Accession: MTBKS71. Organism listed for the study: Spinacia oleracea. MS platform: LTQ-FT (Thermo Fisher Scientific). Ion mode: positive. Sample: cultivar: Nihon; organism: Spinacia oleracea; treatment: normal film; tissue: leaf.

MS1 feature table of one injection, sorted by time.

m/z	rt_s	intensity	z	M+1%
793.403	2430	2.4e4	1	51
552.861	2430	1.5e4	-	-
921.415	2430	1.1e4	-	-
1086.570	2430	1.0e4	1	79
1105.711	2430	9.8e3	-	-
460.720	2430	9.5e3	-	-
1270.689	2432	2.0e4	1	74
342.337	2432	1.5e4	-	-
159.433	2432	1.4e4	-	-
1382.113	2432	1.1e4	-	-
394.902	2432	1.0e4	-	-
541.616	2432	9.4e3	-	-
239.146	2433	2.2e4	2	15
425.284	2433	1.0e4	-	-
1049.062	2433	1.0e4	2	98
394.913	2433	9.6e3	-	-
1159.662	2435	2.3e4	3	196
308.001	2435	1.8e4	1	20
691.100	2435	1.2e4	-	-
1161.332	2435	1.2e4	-	-
552.882	2435	8.6e3	-	-
789.827	2435	8.5e3	-	-
614.315	2436	1.1e4	-	-
691.111	2436	1.0e4	-	-
552.888	2436	8.3e3	-	-
614.303	2440	1.2e4	-	-
552.874	2440	9.8e3	-	-
599.411	2442	2.2e4	1	42
1046.667	2444	9.4e3	-	-
705.407	2444	8.2e3	-	-
368.583	2444	8.0e3	-	-
614.294	2445	1.8e4	-	-
353.269	2445	1.7e4	-	-
1123.598	2445	1.7e4	1	69
789.803	2445	1.6e4	-	-
552.866	2445	1.5e4	-	-
1067.574	2445	1.1e4	2	101
460.723	2445	1.0e4	-	-
1105.702	2445	1.0e4	-	-
921.431	2445	9.2e3	-	-
394.906	2447	9.9e3	-	-
502.607	2447	9.8e3	-	-
541.616	2447	8.7e3	-	-
551.854	2449	1.2e4	-	-
691.064	2451	1.6e4	-	-
614.280	2451	1.6e4	-	-
502.596	2451	9.2e3	-	-
460.714	2451	9.1e3	-	-
308.001	2453	1.7e4	1	17
614.273	2457	1.9e4	-	-
691.052	2457	1.8e4	-	-
552.847	2457	1.6e4	-	-
789.774	2457	1.5e4	-	-
637.381	2457	1.3e4	-	-
394.892	2457	1.3e4	-	-
425.266	2457	1.1e4	-	-
502.589	2457	1.1e4	-	-
460.708	2457	1.1e4	-	-
368.566	2457	8.8e3	-	-
693.348	2457	8.2e3	-	-
493.338	2458	2.9e4	1	19
1263.667	2458	1.5e4	1	67
425.272	2458	1.1e4	-	-
655.373	2458	1.1e4	1	34
677.374	2458	1.1e4	-	-
1137.611	2458	9.2e3	2	148
368.570	2458	8.3e3	-	-
691.078	2460	1.2e4	-	-
1382.076	2462	1.0e4	-	-
435.251	2462	1.0e4	1	35
1105.682	2462	9.7e3	-	-
494.325	2462	7.8e3	-	-
614.264	2464	1.2e4	-	-
691.028	2464	8.8e3	-	-
1382.029	2464	7.7e3	-	-
350.117	2466	2.4e4	-	-
541.282	2471	2.8e4	-	-
382.030	2471	7.9e3	-	-
502.613	2471	7.6e3	-	-
681.407	2473	1.1e4	-	-
614.330	2477	2.2e4	-	-
552.899	2477	1.9e4	-	-
789.841	2477	1.7e4	-	-
257.660	2477	1.6e4	-	-
394.930	2477	1.5e4	-	-
460.751	2477	1.3e4	-	-
921.479	2477	1.3e4	-	-
368.602	2477	9.6e3	-	-
537.305	2479	2.0e4	1	23
309.998	2479	1.9e4	-	-
677.376	2481	2.9e4	1	38
1011.628	2481	2.8e4	1	68
585.376	2481	2.4e4	1	34
1133.747	2481	2.0e4	1	31
1051.622	2481	2.0e4	1	69
171.777	2481	1.5e4	-	-
599.392	2481	1.5e4	-	-
890.357	2481	1.3e4	-	-
546.365	2481	1.1e4	-	-
892.351	2481	1.1e4	1	81
1324.735	2481	1.0e4	2	128
800.441	2481	8.9e3	-	-
257.664	2481	8.8e3	-	-
514.817	2481	8.2e3	-	-
502.640	2481	7.8e3	-	-
1067.574	2483	2.3e4	2	146
691.112	2483	2.2e4	-	-
553.279	2483	1.8e4	-	-
394.924	2483	1.2e4	-	-
425.302	2483	1.2e4	-	-
460.744	2483	1.0e4	-	-
378.030	2483	8.3e3	-	-
691.101	2485	2.1e4	-	-
614.320	2485	2.0e4	-	-
308.001	2485	2.0e4	-	-
552.888	2485	1.7e4	-	-
1068.575	2485	1.7e4	-	-
502.627	2485	1.3e4	-	-
394.917	2485	1.2e4	-	-
460.737	2485	1.1e4	-	-
712.052	2487	8.7e3	3	83
595.289	2489	1.7e4	1	26
350.117	2493	2.1e4	-	-
502.618	2493	1.1e4	-	-
1105.722	2493	1.0e4	-	-
308.001	2495	1.8e4	-	-
552.857	2496	1.3e4	-	-
614.282	2496	1.2e4	-	-
502.600	2496	8.4e3	-	-
394.901	2496	8.2e3	-	-
614.305	2498	1.8e4	-	-
789.808	2498	1.4e4	-	-
921.453	2498	1.1e4	-	-
783.575	2501	2.7e4	-	-
552.887	2501	1.8e4	-	-
394.922	2501	1.4e4	-	-
425.300	2501	1.4e4	-	-
460.743	2501	1.2e4	-	-
502.625	2501	1.2e4	-	-
810.889	2501	1.1e4	-	-
541.616	2501	9.8e3	-	-
291.707	2503	2.2e4	2	28
236.184	2503	2.2e4	-	-
194.475	2503	1.4e4	3	31
633.417	2503	1.1e4	1	45
599.411	2505	2.5e4	1	53
394.910	2506	9.2e3	-	-
552.876	2508	1.4e4	-	-
315.093	2508	9.8e3	-	-
293.212	2509	1.5e4	1	12
691.085	2509	1.4e4	-	-
502.612	2509	9.3e3	-	-
460.728	2509	8.6e3	-	-
308.001	2511	1.9e4	1	23
425.290	2511	1.3e4	-	-
1105.702	2511	1.1e4	-	-
541.282	2513	2.9e4	-	-
691.079	2515	1.9e4	-	-
502.607	2515	1.2e4	-	-
394.905	2515	1.2e4	-	-
425.283	2515	1.1e4	-	-
1382.113	2515	1.0e4	-	-
541.617	2515	9.3e3	-	-
368.579	2515	8.5e3	-	-
698.434	2517	2.0e4	1	37
614.292	2517	1.8e4	-	-
552.863	2517	1.6e4	-	-
789.796	2517	1.5e4	-	-
460.721	2517	1.0e4	-	-
236.184	2519	2.2e4	-	-
691.092	2522	1.6e4	-	-
614.306	2522	1.5e4	-	-
552.877	2522	1.2e4	-	-
394.916	2522	1.0e4	-	-
502.616	2522	9.4e3	-	-
921.448	2522	8.8e3	-	-
729.592	2526	2.2e4	-	-
425.292	2526	9.3e3	-	-
260.170	2528	8.1e3	-	-
309.998	2529	1.8e4	-	-
381.036	2529	9.2e3	-	-
1128.618	2531	1.7e4	1	64
789.793	2531	1.4e4	-	-
541.282	2534	2.8e4	-	-
552.847	2536	1.5e4	-	-
394.894	2536	1.2e4	-	-
502.587	2536	1.1e4	-	-
425.268	2536	1.1e4	-	-
460.707	2536	1.0e4	-	-
812.421	2536	9.4e3	-	-
368.568	2536	7.8e3	-	-
350.117	2538	2.5e4	-	-
522.284	2538	1.3e4	-	-
504.310	2538	1.1e4	-	-
308.001	2541	1.9e4	-	-
614.273	2541	1.8e4	-	-
691.064	2545	1.2e4	-	-
614.279	2545	1.2e4	-	-
394.896	2545	8.3e3	-	-
502.593	2545	8.1e3	-	-
